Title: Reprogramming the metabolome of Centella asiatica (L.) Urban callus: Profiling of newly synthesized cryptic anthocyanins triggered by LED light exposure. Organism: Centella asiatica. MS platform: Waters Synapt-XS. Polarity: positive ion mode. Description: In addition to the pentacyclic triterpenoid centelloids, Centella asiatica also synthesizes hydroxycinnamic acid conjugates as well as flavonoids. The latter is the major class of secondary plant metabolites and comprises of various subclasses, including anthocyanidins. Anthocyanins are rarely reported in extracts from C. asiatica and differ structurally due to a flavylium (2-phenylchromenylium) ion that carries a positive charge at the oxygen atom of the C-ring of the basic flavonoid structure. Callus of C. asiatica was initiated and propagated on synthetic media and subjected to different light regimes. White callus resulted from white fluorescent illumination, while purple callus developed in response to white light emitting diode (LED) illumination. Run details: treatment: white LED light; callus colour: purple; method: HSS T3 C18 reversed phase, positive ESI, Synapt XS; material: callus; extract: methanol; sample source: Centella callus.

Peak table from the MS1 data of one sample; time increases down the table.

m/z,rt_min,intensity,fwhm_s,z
737.216,10.74,2.5e2,3,-
498.266,10.75,2.7e2,2,-
171.159,10.75,2.5e2,2,-
520.188,10.75,2.4e2,1,-
158.974,10.75,2.2e2,3,-
569.371,10.75,3.2e2,2,-
460.211,10.75,3.2e2,2,-
339.114,10.75,2.5e2,3,-
447.221,10.75,2.3e2,7,-
369.124,10.77,6.0e2,3,-
187.144,10.77,2.3e2,3,-
438.226,10.77,2.3e2,2,-
437.234,10.77,6.8e2,3,-
393.209,10.77,3.0e2,2,-
342.133,10.77,2.5e2,2,-
462.191,10.77,2.4e2,2,-
284.162,10.77,3.3e2,3,-
401.180,10.77,2.3e2,1,-
163.088,10.78,6.3e2,2,-
375.135,10.78,4.5e2,3,1
444.181,10.78,2.5e2,2,-
393.201,10.78,2.2e2,3,1
479.139,10.78,6.2e2,2,-
415.186,10.78,4.3e2,4,1
375.143,10.78,3.8e2,2,-
461.130,10.78,3.0e2,2,-
462.191,10.78,2.4e2,2,-
438.237,10.78,2.3e2,2,-
194.135,10.78,2.2e2,5,-
290.108,10.78,6.9e2,2,-
497.153,10.78,5.2e2,2,1
415.192,10.78,5.1e2,3,-
301.152,10.78,4.8e2,3,-
229.095,10.78,3.2e2,2,-
431.121,10.78,2.2e2,3,-
695.322,10.78,2.2e2,2,-
502.265,10.79,5.4e2,1,1
519.189,10.80,5.5e2,2,-
280.113,10.80,3.6e2,3,-
174.141,10.80,2.4e2,7,-
498.276,10.81,2.7e2,2,-
247.186,10.81,5.1e2,21,-
371.235,10.81,3.1e2,3,1
187.141,10.81,2.5e2,3,-
424.212,10.81,2.3e2,3,-
501.182,10.81,2.3e2,1,-
879.334,10.82,2.3e2,2,-
467.132,10.82,5.0e2,3,1
490.227,10.82,3.5e2,1,1
282.118,10.82,3.3e2,3,-
222.131,10.82,2.2e2,3,-
490.234,10.83,4.0e2,2,1
515.238,10.83,2.5e2,2,1
879.315,10.83,2.3e2,1,1
385.182,10.83,2.2e2,2,-
385.176,10.84,2.4e2,2,-
340.251,10.85,2.6e2,3,-
459.223,10.85,2.7e2,1,-
939.335,10.86,5.4e2,1,-
459.202,10.86,4.1e2,3,-
940.355,10.86,3.6e2,2,1
459.215,10.86,3.4e2,2,-
194.132,10.86,2.8e2,13,-
224.145,10.87,4.2e2,11,-
939.374,10.87,3.7e2,2,-
934.393,10.87,2.6e2,2,1
231.068,10.87,5.4e2,6,-
564.403,10.87,2.8e2,2,-
497.145,10.88,5.5e2,3,-
589.239,10.88,2.2e2,2,-
454.261,10.89,3.3e2,3,-
421.316,10.89,2.3e2,2,-
290.109,10.89,3.0e2,3,-
187.144,10.90,2.6e2,2,-
357.123,10.90,4.6e2,2,-
339.113,10.90,3.0e2,3,-
293.231,10.91,3.2e2,2,-
617.313,10.91,3.1e2,2,-
171.162,10.91,3.9e2,25,-
381.204,10.91,3.5e2,2,-
398.234,10.92,4.7e2,2,1
427.185,10.92,2.5e2,2,-
410.171,10.92,2.2e2,1,-
345.179,10.93,6.6e2,2,-
280.118,10.93,3.8e2,9,-
187.138,10.93,2.8e2,3,-
359.262,10.93,2.2e2,4,-
427.193,10.93,2.4e2,3,1
315.162,10.94,4.7e2,2,-
440.248,10.94,2.2e2,2,-
211.114,10.94,6.2e2,2,-
445.201,10.94,2.8e2,3,-
541.307,10.94,5.6e2,2,-
431.186,10.94,2.7e2,2,-
401.208,10.94,2.3e2,1,-
541.300,10.95,4.9e2,2,-
454.271,10.95,4.1e2,2,-
174.140,10.95,2.9e2,10,-
293.230,10.95,4.9e2,2,-
617.326,10.95,3.8e2,6,1
501.180,10.95,2.9e2,4,-
459.220,10.96,4.0e2,3,1
311.245,10.96,3.2e2,2,-
293.234,10.96,4.4e2,6,-
367.192,10.96,3.7e2,3,1
354.310,10.96,3.1e2,8,-
321.104,10.96,2.2e2,2,-
339.107,10.96,2.2e2,3,-
321.100,10.97,2.5e2,2,-
275.229,10.97,2.2e2,2,-
365.210,10.98,5.2e2,3,-
407.221,10.98,6.8e2,2,-
519.194,10.98,2.2e2,2,-
389.218,10.98,2.1e2,3,-
729.283,10.99,2.9e2,2,1
424.248,10.99,3.7e2,1,1
733.245,10.99,2.2e2,3,-
387.136,11.00,5.9e2,2,-
550.193,11.00,4.4e2,2,-
531.189,11.00,5.3e2,3,-
560.218,11.00,4.6e2,1,-
560.237,11.00,4.2e2,2,-
532.204,11.00,2.2e2,3,-
339.113,11.01,2.6e2,3,-
480.279,11.01,2.5e2,4,-
370.123,11.01,2.4e2,2,-
550.216,11.01,4.8e2,3,-
351.111,11.01,4.4e2,2,-
427.192,11.01,3.7e2,3,-
454.261,11.01,2.2e2,3,-
454.270,11.02,2.7e2,3,-
401.210,11.02,6.5e2,5,-
519.192,11.02,3.5e2,2,1
247.187,11.03,5.2e2,5,-
531.211,11.03,2.1e2,3,-
625.166,11.04,5.0e2,3,1
1205.376,11.05,4.2e2,2,-
395.221,11.05,3.5e2,4,-
1205.338,11.05,3.2e2,2,-
1206.360,11.05,3.1e2,2,1
585.171,11.05,2.4e2,2,-
620.211,11.05,7.4e2,4,1
442.140,11.05,2.2e2,2,-
464.157,11.05,4.3e2,3,-
464.174,11.06,2.7e2,2,-
621.201,11.06,2.5e2,3,1
429.205,11.06,4.4e2,3,-
362.099,11.06,2.2e2,2,-
293.231,11.07,6.0e2,5,1
415.192,11.07,3.7e2,3,1
383.200,11.07,4.2e2,4,1
295.114,11.07,3.7e2,3,-
480.276,11.07,2.5e2,3,1
354.161,11.07,2.5e2,1,-
608.434,11.07,2.4e2,3,1
457.186,11.08,5.4e2,4,1
249.080,11.08,3.8e2,3,-
354.313,11.08,3.0e2,4,-
597.355,11.08,2.4e2,4,1
519.188,11.08,3.9e2,3,-
174.142,11.08,2.2e2,4,-
290.110,11.09,3.0e2,1,-
247.185,11.09,5.9e2,5,-
301.179,11.10,3.8e2,3,-
158.972,11.11,2.4e2,11,-
311.250,11.11,2.4e2,2,-
229.158,11.11,2.2e2,8,-
224.145,11.11,3.9e2,14,-
617.335,11.11,2.6e2,3,-
541.299,11.12,2.8e2,2,-
345.176,11.13,3.7e2,2,1
729.285,11.13,3.7e2,3,1
363.194,11.13,3.5e2,3,-
398.232,11.14,5.0e2,3,1
251.205,11.14,4.5e2,5,-
617.328,11.14,3.6e2,5,1
541.309,11.14,2.6e2,2,-
345.181,11.14,3.0e2,5,1
194.133,11.14,2.5e2,9,-
559.326,11.14,2.2e2,3,-
861.518,11.15,2.6e2,3,-
431.221,11.15,3.3e2,1,-
571.182,11.15,2.9e2,4,-
351.109,11.16,2.7e2,2,-
549.195,11.16,3.8e2,4,-
549.210,11.16,3.6e2,2,1
401.213,11.16,3.6e2,3,1
431.250,11.16,3.0e2,2,-
280.121,11.16,2.8e2,5,-
591.252,11.17,2.4e2,3,-
442.205,11.17,3.0e2,2,-
351.114,11.17,2.7e2,3,-
171.163,11.17,2.7e2,3,-
291.084,11.18,2.6e2,2,-
387.135,11.18,6.2e2,1,1
437.248,11.18,2.6e2,3,-
452.286,11.19,3.4e2,2,-
489.180,11.19,2.5e2,2,-
374.200,11.19,4.2e2,3,-
459.217,11.19,3.5e2,3,-
